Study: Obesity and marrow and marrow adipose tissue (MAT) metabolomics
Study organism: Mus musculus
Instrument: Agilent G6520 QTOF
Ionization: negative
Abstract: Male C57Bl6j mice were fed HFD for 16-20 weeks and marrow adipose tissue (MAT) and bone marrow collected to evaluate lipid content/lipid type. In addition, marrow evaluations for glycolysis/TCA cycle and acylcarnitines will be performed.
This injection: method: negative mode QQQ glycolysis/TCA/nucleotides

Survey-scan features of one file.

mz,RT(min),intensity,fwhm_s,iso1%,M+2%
329.0,27.40,3.8e2,41,-,-
450.3,27.40,3.7e2,40,-,-
423.2,27.40,2.5e2,9,-,-
269.2,27.42,6.4e2,11,-,-
131.0,27.42,6.4e2,36,-,-
332.1,27.42,4.8e2,7,-,-
390.2,27.42,4.8e2,10,-,-
459.3,27.42,4.4e2,11,-,-
251.0,27.42,3.7e2,26,-,-
465.3,27.42,3.6e2,31,-,-
321.2,27.42,2.8e2,6,-,-
279.2,27.43,7.9e2,21,-,-
511.3,27.43,5.0e2,37,-,-
368.9,27.43,4.9e2,47,-,-
401.2,27.43,3.3e2,29,-,-
354.9,27.43,2.8e2,5,-,-
565.3,27.43,2.7e2,6,-,-
673.3,27.45,5.9e2,141,-,-
339.2,27.45,5.6e2,7,-,-
681.3,27.45,4.9e2,58,-,-
171.1,27.45,4.0e2,34,-,-
214.9,27.45,4.0e2,32,-,-
375.2,27.45,3.3e2,26,-,-
331.1,27.45,3.2e2,4,-,-
415.2,27.45,2.9e2,10,-,-
637.3,27.47,6.0e2,86,-,-
59.0,27.48,7.6e2,15,-,-
136.9,27.48,6.8e2,22,-,-
532.3,27.48,6.4e2,64,-,-
639.3,27.50,4.1e2,43,-,-
699.4,27.50,3.5e2,5,-,-
345.1,27.51,5.3e2,9,-,-
683.3,27.51,3.4e2,10,-,-
130.1,27.51,3.3e2,8,-,-
134.9,27.53,5.0e2,29,-,-
655.3,27.53,2.8e2,12,-,-
474.3,27.55,5.5e2,58,-,-
527.3,27.55,5.1e2,56,-,-
420.2,27.55,5.0e2,70,-,-
235.9,27.56,4.9e2,63,-,-
209.1,27.56,3.6e2,18,-,-
475.8,27.56,3.5e2,16,-,-
287.1,27.56,2.8e2,12,-,-
476.3,27.58,4.9e2,19,-,-
661.4,27.58,4.5e2,53,-,-
617.3,27.58,3.9e2,11,-,-
448.3,27.60,3.9e2,21,-,-
481.0,27.60,3.9e2,21,-,-
459.3,27.60,3.8e2,14,-,-
277.1,27.60,3.4e2,13,-,-
339.2,27.60,3.3e2,27,-,-
253.2,27.61,6.3e2,11,-,-
519.3,27.61,4.0e2,31,-,-
341.0,27.61,3.8e2,13,-,-
231.0,27.63,8.1e2,14,-,-
464.3,27.63,5.6e2,90,-,-
511.3,27.63,4.4e2,24,-,-
289.9,27.65,9.8e2,203,-,-
209.9,27.65,9.4e2,14,-,-
514.3,27.65,6.2e2,21,-,-
390.2,27.65,5.7e2,20,-,-
211.9,27.65,5.0e2,46,-,-
699.3,27.65,3.9e2,9,-,-
177.0,27.65,3.8e2,9,-,-
347.1,27.65,3.3e2,9,-,-
116.1,27.66,8.8e2,12,-,-
445.2,27.66,4.8e2,21,-,-
332.1,27.66,2.9e2,13,-,-
517.3,27.68,8.2e2,107,-,-
545.3,27.68,4.5e2,19,-,-
422.2,27.68,4.3e2,27,-,-
208.1,27.68,4.3e2,22,-,-
136.9,27.68,3.9e2,16,-,-
231.0,27.70,7.4e2,5,-,-
388.1,27.70,4.2e2,49,-,-
636.4,27.71,3.9e2,8,-,-
500.3,27.71,3.4e2,23,-,-
275.2,27.71,3.2e2,8,-,-
729.4,27.75,4.1e2,10,-,-
528.3,27.75,3.7e2,8,-,-
546.3,27.76,4.4e2,31,-,-
368.9,27.76,3.5e2,9,-,-
345.1,27.78,6.3e2,11,-,-
445.2,27.78,4.7e2,13,-,-
231.0,27.80,6.5e2,6,-,-
59.0,27.80,5.9e2,9,-,-
543.3,27.80,3.9e2,28,-,-
486.3,27.81,7.8e2,86,-,-
518.3,27.81,3.4e2,7,-,-
119.0,27.83,8.8e2,11,-,-
475.3,27.83,5.6e2,71,-,-
282.3,27.83,3.6e2,6,-,-
285.2,27.83,2.9e2,12,-,-
257.9,27.85,7.8e2,27,-,-
297.1,27.85,5.3e2,14,-,-
490.8,27.85,4.8e2,9,-,-
329.1,27.86,4.1e2,11,-,-
353.9,27.86,3.7e2,33,-,-
581.4,27.88,3.6e2,8,-,-
445.1,27.90,3.5e2,15,-,-
136.9,27.91,6.2e2,20,-,-
699.3,27.91,4.1e2,12,-,-
432.3,27.91,4.0e2,5,-,-
639.3,27.91,3.1e2,14,-,-
636.4,27.91,2.7e2,7,-,-
231.0,27.93,6.0e2,6,-,-
516.3,27.93,5.3e2,111,-,-
345.1,27.95,6.5e2,8,-,-
59.0,27.95,3.8e2,6,-,-
475.8,27.95,3.1e2,24,-,-
275.0,27.95,3.0e2,15,-,-
474.3,27.96,4.9e2,81,-,-
381.0,27.98,9.7e2,16,-,-
231.0,27.98,6.0e2,7,-,-
456.8,27.98,5.8e2,86,-,-
506.3,27.98,3.1e2,9,-,-
416.3,27.98,3.1e2,24,-,-
390.2,28.00,3.9e2,17,-,-
347.1,28.00,3.8e2,20,-,-
415.2,28.01,2.5e2,7,-,-
407.3,28.03,9.1e2,50,40,-
136.9,28.03,3.8e2,4,-,-
468.2,28.03,3.4e2,7,-,-
171.1,28.05,5.0e2,43,-,-
208.1,28.05,3.9e2,20,-,-
130.1,28.06,4.9e2,16,-,-
212.9,28.06,3.0e2,9,-,-
297.2,28.08,5.3e2,58,-,-
345.1,28.10,5.8e2,8,-,-
557.3,28.10,3.3e2,9,-,-
297.8,28.10,2.7e2,8,-,-
231.0,28.11,5.6e2,6,-,-
638.3,28.11,3.6e2,14,-,-
511.3,28.11,2.9e2,6,-,-
312.2,28.13,2.9e2,10,-,-
257.9,28.15,7.1e2,45,-,-
381.0,28.15,6.9e2,11,-,-
500.3,28.15,3.9e2,17,-,-
277.1,28.15,3.4e2,18,-,-
345.1,28.16,7.2e2,7,-,-
368.9,28.16,4.8e2,17,-,-
545.3,28.16,4.2e2,24,-,-
661.4,28.16,3.3e2,19,-,-
261.0,28.18,4.3e2,76,-,-
579.3,28.18,3.7e2,20,-,-
331.1,28.18,3.5e2,7,-,-
544.3,28.18,3.2e2,11,-,-
665.3,28.19,3.1e2,9,-,-
253.2,28.21,5.8e2,59,-,-
445.2,28.21,5.6e2,21,-,-
181.0,28.21,4.8e2,41,-,-
316.1,28.21,3.7e2,18,-,-
458.2,28.23,4.4e2,41,-,-
420.2,28.23,4.0e2,12,-,-
699.4,28.23,4.0e2,11,-,-
130.1,28.23,3.5e2,8,-,-
390.3,28.23,3.0e2,10,-,-
389.1,28.24,3.0e2,7,-,-
214.9,28.26,5.0e2,17,-,-
59.0,28.28,8.8e2,5,-,-
276.9,28.28,5.3e2,60,-,-
528.3,28.28,3.1e2,20,-,-
519.3,28.29,3.6e2,19,-,-
287.1,28.29,3.4e2,10,-,-
422.2,28.29,3.1e2,13,-,-
211.9,28.31,3.9e2,32,-,-
518.3,28.31,3.5e2,17,-,-
209.1,28.31,3.2e2,30,-,-
581.3,28.31,3.0e2,8,-,-
261.0,28.34,4.7e2,21,-,-
275.0,28.34,2.8e2,6,-,-
360.1,28.34,2.6e2,8,-,-
134.9,28.36,8.2e2,32,-,-
381.0,28.38,7.3e2,14,-,-
347.1,28.38,3.3e2,18,-,-
155.9,28.39,5.1e2,59,-,-
282.3,28.39,5.0e2,46,-,-
231.0,28.41,5.7e2,10,-,-
251.0,28.41,4.7e2,8,-,-
435.3,28.41,4.0e2,29,-,-
177.0,28.41,3.4e2,29,-,-
350.9,28.43,4.0e2,35,-,-
332.9,28.44,5.2e2,18,-,-
136.9,28.44,4.5e2,38,-,-
156.9,28.44,3.8e2,21,-,-
332.1,28.44,3.6e2,12,-,-
233.1,28.46,5.7e2,45,-,-
235.9,28.46,5.0e2,28,-,-
261.0,28.48,4.7e2,16,-,-
546.3,28.48,3.6e2,21,-,-
199.1,28.48,3.5e2,25,-,-
665.3,28.48,3.1e2,21,-,-
368.9,28.49,5.4e2,27,-,-
211.9,28.49,4.0e2,18,-,-
345.1,28.51,7.1e2,17,-,-
293.2,28.51,4.9e2,43,-,-
231.0,28.53,5.6e2,19,-,-
277.1,28.53,4.8e2,17,-,-
339.0,28.54,9.4e2,108,-,-
171.1,28.54,3.6e2,9,-,-
